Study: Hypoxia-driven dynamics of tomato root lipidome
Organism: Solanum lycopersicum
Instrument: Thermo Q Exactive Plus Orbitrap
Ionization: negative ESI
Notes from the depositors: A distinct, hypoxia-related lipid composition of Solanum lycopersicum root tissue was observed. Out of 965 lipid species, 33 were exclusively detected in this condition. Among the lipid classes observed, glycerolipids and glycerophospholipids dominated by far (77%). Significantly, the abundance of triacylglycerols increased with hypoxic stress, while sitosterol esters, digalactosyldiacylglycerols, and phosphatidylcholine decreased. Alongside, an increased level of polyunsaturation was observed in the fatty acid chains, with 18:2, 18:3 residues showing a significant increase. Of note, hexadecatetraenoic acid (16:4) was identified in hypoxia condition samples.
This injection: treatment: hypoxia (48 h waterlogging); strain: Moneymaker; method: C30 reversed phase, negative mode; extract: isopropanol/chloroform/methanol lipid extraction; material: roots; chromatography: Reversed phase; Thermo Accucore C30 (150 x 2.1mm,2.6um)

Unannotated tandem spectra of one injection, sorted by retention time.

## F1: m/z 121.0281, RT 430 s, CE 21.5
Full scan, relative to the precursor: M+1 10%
VS (over 50%): 121.0281 | W (up to 5%): 75.8742 94.0281

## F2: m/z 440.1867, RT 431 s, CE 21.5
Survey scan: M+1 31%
VS (over 50%): 99.9243 395.1888 | S (20 to 50%): 115.9194 144.9220 | M (5 to 20%): 99.9302 100.9320 168.8855 221.7743

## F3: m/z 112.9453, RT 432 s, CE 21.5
VS (over 50%): 68.9942

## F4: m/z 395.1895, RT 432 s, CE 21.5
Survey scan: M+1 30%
VS (over 50%): 395.1894 | M (5 to 20%): 116.9273 | W (up to 5%): 78.9553 225.7380 372.8021

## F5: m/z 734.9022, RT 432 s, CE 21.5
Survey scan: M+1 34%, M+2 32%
VS (over 50%): 88.8779 156.9386 174.0288 277.8599 520.2300 560.1976 561.0663 621.5958

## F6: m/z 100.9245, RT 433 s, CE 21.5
VS (over 50%): 100.9245 | W (up to 5%): 70.9039 70.9081

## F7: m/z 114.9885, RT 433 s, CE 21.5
VS (over 50%): 99.9243 | M (5 to 20%): 68.9944 97.9298 | W (up to 5%): 54.0251

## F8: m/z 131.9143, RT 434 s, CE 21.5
VS (over 50%): 115.9193 | M (5 to 20%): 99.9242 100.9321

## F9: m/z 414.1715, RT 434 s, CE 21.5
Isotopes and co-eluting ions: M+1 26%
VS (over 50%): 99.9240 369.1733 | S (20 to 50%): 115.9195 144.9224 | M (5 to 20%): 70.9524 84.9026 100.9316 124.0135 174.8632 251.7324

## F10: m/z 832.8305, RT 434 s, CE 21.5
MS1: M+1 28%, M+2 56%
VS (over 50%): 115.9192 144.9222 | S (20 to 50%): 100.9319 772.5145 | M (5 to 20%): 72.9395 141.8529 226.1896 255.2331 267.2152 309.2051 773.5144 786.5263

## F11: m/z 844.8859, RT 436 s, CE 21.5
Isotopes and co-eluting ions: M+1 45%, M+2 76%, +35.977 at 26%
VS (over 50%): 158.9744 | S (20 to 50%): 115.9193 | M (5 to 20%): 100.9322 219.1548 | W (up to 5%): 113.9254 116.9270 156.9799 159.9747 178.8608 179.0533 793.0313

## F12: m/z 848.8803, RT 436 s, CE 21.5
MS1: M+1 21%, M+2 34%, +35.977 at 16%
VS (over 50%): 158.9744 | S (20 to 50%): 115.9194 | M (5 to 20%): 70.9040 100.9321 159.9743 | W (up to 5%): 99.9242 160.9718 248.7565 286.6829 362.6622 539.2574 576.7499 640.5650

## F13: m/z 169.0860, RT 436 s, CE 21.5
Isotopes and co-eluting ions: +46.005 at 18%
VS (over 50%): 125.0960 | S (20 to 50%): 70.9449 169.0859 | M (5 to 20%): 150.0776

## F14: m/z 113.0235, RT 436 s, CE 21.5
VS (over 50%): 68.9942

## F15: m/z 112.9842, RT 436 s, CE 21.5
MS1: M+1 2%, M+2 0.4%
VS (over 50%): 68.9942 | M (5 to 20%): 112.9841

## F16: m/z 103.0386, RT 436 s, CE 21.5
VS (over 50%): 57.0331 100.9246 | S (20 to 50%): 59.0486 99.9244 103.0386

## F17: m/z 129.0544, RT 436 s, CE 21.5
VS (over 50%): 85.0279 99.9242 | S (20 to 50%): 87.1088

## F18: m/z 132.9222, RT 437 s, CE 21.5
VS (over 50%): 115.9193 | S (20 to 50%): 132.9221 | M (5 to 20%): 100.9321 | W (up to 5%): 116.9195

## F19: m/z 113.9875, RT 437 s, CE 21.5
VS (over 50%): 68.9942 69.9975 | S (20 to 50%): 97.9298 | M (5 to 20%): 113.9877

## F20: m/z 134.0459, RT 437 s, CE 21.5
VS (over 50%): 116.9193 134.0459 | M (5 to 20%): 101.9324 117.9174 | W (up to 5%): 58.0056

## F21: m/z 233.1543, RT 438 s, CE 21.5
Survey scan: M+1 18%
VS (over 50%): 233.1542 | W (up to 5%): 99.0072 159.0645 193.8377 197.7748

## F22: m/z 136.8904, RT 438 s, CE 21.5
VS (over 50%): 136.8904 | M (5 to 20%): 93.0328 | W (up to 5%): 57.8989 93.0442 111.0524

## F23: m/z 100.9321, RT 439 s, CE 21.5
VS (over 50%): 100.9321 | W (up to 5%): 70.0232 70.0275

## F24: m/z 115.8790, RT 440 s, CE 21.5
VS (over 50%): 99.9243 | M (5 to 20%): 115.8789

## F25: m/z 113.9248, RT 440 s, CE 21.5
VS (over 50%): 113.9248 | S (20 to 50%): 68.9942 69.9975 | M (5 to 20%): 97.9297 | W (up to 5%): 59.9108 73.9676

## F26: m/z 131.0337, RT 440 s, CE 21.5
VS (over 50%): 113.9249 | S (20 to 50%): 87.0436 99.9244 | M (5 to 20%): 85.0643 86.9916 | W (up to 5%): 55.0657

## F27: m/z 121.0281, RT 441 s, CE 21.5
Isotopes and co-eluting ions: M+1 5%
VS (over 50%): 121.0281 | S (20 to 50%): 69.3438 | W (up to 5%): 71.1819 97.2654 101.4395 101.4460 102.5746 105.5989

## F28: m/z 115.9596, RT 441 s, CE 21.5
VS (over 50%): 99.9243 | M (5 to 20%): 115.9603

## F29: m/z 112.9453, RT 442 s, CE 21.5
VS (over 50%): 68.9942

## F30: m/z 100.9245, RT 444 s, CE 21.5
VS (over 50%): 100.9245 | W (up to 5%): 55.9856

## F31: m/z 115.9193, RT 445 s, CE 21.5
VS (over 50%): 115.9193 | M (5 to 20%): 99.9243 | W (up to 5%): 71.0655

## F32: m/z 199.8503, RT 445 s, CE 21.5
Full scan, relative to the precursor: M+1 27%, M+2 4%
VS (over 50%): 199.8502 | W (up to 5%): 72.0737 99.9242 100.9612 101.1212 101.1300 183.8542

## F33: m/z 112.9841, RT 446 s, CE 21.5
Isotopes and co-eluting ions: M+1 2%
VS (over 50%): 68.9942 | M (5 to 20%): 112.9841

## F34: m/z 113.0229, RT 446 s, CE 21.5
VS (over 50%): 68.9942

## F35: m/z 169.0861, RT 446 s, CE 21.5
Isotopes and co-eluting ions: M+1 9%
VS (over 50%): 125.0957 | S (20 to 50%): 169.0863 | M (5 to 20%): 71.0486 148.8937

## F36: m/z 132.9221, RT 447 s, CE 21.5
VS (over 50%): 115.9192 | S (20 to 50%): 132.9220 | M (5 to 20%): 100.9321 | W (up to 5%): 70.9242 116.9194

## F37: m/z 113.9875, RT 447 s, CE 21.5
VS (over 50%): 68.9942 69.9975 | S (20 to 50%): 97.9298 | M (5 to 20%): 113.9876 | W (up to 5%): 99.9453

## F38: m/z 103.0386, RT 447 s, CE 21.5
VS (over 50%): 57.0330 100.9244 103.0386 | M (5 to 20%): 59.0485

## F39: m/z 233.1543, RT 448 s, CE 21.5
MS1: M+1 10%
VS (over 50%): 233.1543 | W (up to 5%): 134.1190 201.9381

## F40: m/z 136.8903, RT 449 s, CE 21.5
VS (over 50%): 136.8904 | M (5 to 20%): 93.0328 | W (up to 5%): 89.9801 93.0442 119.9265

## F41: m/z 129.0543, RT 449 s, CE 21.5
VS (over 50%): 70.8319 70.8362 | S (20 to 50%): 67.4177 84.5425 85.0278 99.9243

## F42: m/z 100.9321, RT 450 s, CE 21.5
VS (over 50%): 100.9321 | W (up to 5%): 70.0243 70.0285

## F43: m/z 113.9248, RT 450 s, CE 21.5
VS (over 50%): 113.9248 | S (20 to 50%): 68.9942 69.9975 | M (5 to 20%): 97.9297

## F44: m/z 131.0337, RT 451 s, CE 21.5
VS (over 50%): 99.9244 113.9248 | S (20 to 50%): 70.8899 | M (5 to 20%): 51.0072 85.0644 87.0435 98.9372 131.0335

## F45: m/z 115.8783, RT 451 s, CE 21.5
VS (over 50%): 99.9243

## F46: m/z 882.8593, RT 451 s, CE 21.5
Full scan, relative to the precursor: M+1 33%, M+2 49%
VS (over 50%): 158.9744 | S (20 to 50%): 100.9320 115.9193 | M (5 to 20%): 735.8229 | W (up to 5%): 67.8969 140.0215 149.0880 204.0383 251.0495 440.4877 449.9296 552.3795 776.0602 842.8202

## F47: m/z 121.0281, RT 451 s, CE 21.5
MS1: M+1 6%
VS (over 50%): 121.0281 | M (5 to 20%): 97.2688 | W (up to 5%): 51.3020 51.6139 69.9334 97.2632

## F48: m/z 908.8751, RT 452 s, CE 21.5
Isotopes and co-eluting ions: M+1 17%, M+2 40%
VS (over 50%): 69.0361 158.9743 | S (20 to 50%): 100.9322 115.9192 | W (up to 5%): 74.9141 116.9271 147.8870 156.9801 159.9750 160.0933 278.2073 553.5286 595.3417

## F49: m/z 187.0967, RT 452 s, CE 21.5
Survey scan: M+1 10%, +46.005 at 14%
VS (over 50%): 187.0967 | S (20 to 50%): 125.0958 | M (5 to 20%): 97.9298 113.9248 142.8965 143.8980 158.8919 159.8925 | W (up to 5%): 51.9496 70.0162 99.9240 115.9194 133.1464 139.0741

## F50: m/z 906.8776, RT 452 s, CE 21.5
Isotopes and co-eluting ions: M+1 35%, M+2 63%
VS (over 50%): 158.9743 | S (20 to 50%): 115.9192 | M (5 to 20%): 100.9321 | W (up to 5%): 101.9038 138.0325 140.1167 149.1504 156.9791 202.0439 223.2795 356.7490 363.9169

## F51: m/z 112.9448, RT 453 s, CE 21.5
VS (over 50%): 68.9942 | W (up to 5%): 69.8239

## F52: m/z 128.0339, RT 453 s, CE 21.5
VS (over 50%): 70.8868 128.0338 | S (20 to 50%): 99.9243 | M (5 to 20%): 64.9939 67.9735

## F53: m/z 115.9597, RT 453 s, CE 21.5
VS (over 50%): 99.9243 | M (5 to 20%): 115.9570

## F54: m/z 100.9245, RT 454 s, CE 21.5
VS (over 50%): 100.9245 | M (5 to 20%): 70.0301 70.0344

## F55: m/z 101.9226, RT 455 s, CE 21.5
VS (over 50%): 99.9243 | S (20 to 50%): 101.9225

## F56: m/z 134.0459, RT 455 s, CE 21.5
VS (over 50%): 116.9194 134.0459 | S (20 to 50%): 71.0333 | M (5 to 20%): 117.9174 | W (up to 5%): 79.1070 101.9321

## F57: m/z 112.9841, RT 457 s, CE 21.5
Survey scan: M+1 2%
VS (over 50%): 68.9942 | M (5 to 20%): 112.9841

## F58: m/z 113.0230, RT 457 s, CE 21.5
VS (over 50%): 68.9942

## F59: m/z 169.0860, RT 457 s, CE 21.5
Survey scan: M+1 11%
VS (over 50%): 125.0958 | S (20 to 50%): 169.0864 | M (5 to 20%): 71.0486 74.0935 75.9437 139.0885 163.9501

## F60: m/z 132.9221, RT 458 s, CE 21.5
VS (over 50%): 115.9193 | M (5 to 20%): 100.9322 132.9221 | W (up to 5%): 70.9256 116.9194

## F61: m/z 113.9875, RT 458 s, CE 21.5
VS (over 50%): 68.9942 69.9976 | S (20 to 50%): 97.9298 | M (5 to 20%): 113.9874 | W (up to 5%): 61.0361

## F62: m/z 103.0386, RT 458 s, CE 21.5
VS (over 50%): 57.0330 100.9244 | S (20 to 50%): 103.0388 | M (5 to 20%): 55.0197 60.9465

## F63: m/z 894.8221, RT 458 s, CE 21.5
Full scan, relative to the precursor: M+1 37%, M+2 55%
VS (over 50%): 115.9192 144.9222 | S (20 to 50%): 100.9322 | W (up to 5%): 183.0336 285.1279 345.2023
